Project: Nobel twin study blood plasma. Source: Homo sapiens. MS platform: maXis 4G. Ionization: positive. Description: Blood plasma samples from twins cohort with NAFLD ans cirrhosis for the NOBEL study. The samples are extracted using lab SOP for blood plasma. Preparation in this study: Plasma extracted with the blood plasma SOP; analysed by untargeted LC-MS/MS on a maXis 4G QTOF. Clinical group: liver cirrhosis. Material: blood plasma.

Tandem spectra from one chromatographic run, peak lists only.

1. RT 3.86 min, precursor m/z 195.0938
(80.991 89%), (107.031 94%), (130.965 83%), (135.035 91%), (136.123 85%)
(151.095 60%), (153.008 100%), (155.074 70%), (159.119 64%), (173.011 87%)

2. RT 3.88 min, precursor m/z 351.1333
(119.048 10%), (147.044 100%), (148.045 16%), (303.193 4%), (349.157 8%)
(351.131 13%)

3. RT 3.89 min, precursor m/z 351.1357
(81.034 9%), (123.042 17%), (130.925 7%), (136.941 9%), (138.046 8%)
(147.045 100%), (148.046 14%), (251.094 8%), (266.046 10%), (321.195 10%)

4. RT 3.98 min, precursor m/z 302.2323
(85.027 29%), (195.098 7%), (205.048 6%), (220.941 4%), (234.105 5%)
(241.185 4%), (243.151 10%), (255.181 4%), (278.103 5%), (302.235 100%)

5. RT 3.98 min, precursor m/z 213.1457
(115.076 11%), (122.055 12%), (123.042 12%), (131.929 13%), (133.930 12%)
(150.101 14%), (152.037 11%), (152.932 13%), (167.141 15%), (213.146 100%)

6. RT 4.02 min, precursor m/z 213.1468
(109.103 14%), (121.104 11%), (123.080 12%), (125.988 10%), (149.010 13%)
(162.013 16%), (170.943 11%), (195.104 10%), (196.143 11%), (213.147 100%)

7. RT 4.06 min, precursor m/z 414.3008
(213.166 27%), (254.110 16%), (268.053 19%), (280.958 19%), (330.035 15%)
(339.266 24%), (353.050 14%), (370.983 17%), (384.931 15%), (414.306 100%)

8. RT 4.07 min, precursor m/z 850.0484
(203.052 11%), (245.934 20%), (308.184 9%), (317.162 9%), (431.039 10%)
(431.947 11%), (675.983 17%), (808.005 100%), (809.007 19%), (850.059 35%)

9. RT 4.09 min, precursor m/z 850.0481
(86.093 8%), (121.100 8%), (212.918 11%), (214.962 8%), (227.923 15%)
(245.939 16%), (299.925 9%), (808.000 100%), (809.004 10%), (850.039 21%)

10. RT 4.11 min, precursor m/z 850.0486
(116.068 8%), (319.932 7%), (339.941 12%), (350.981 7%), (508.456 8%)
(606.825 8%), (709.619 7%), (808.003 100%), (808.999 21%), (850.054 16%)

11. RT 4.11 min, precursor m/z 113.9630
(90.948 8%), (113.965 100%)

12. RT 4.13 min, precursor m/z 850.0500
(225.929 11%), (227.926 16%), (263.953 8%), (412.993 9%), (441.017 10%)
(457.067 8%), (675.979 14%), (807.896 9%), (808.001 100%), (850.052 20%)
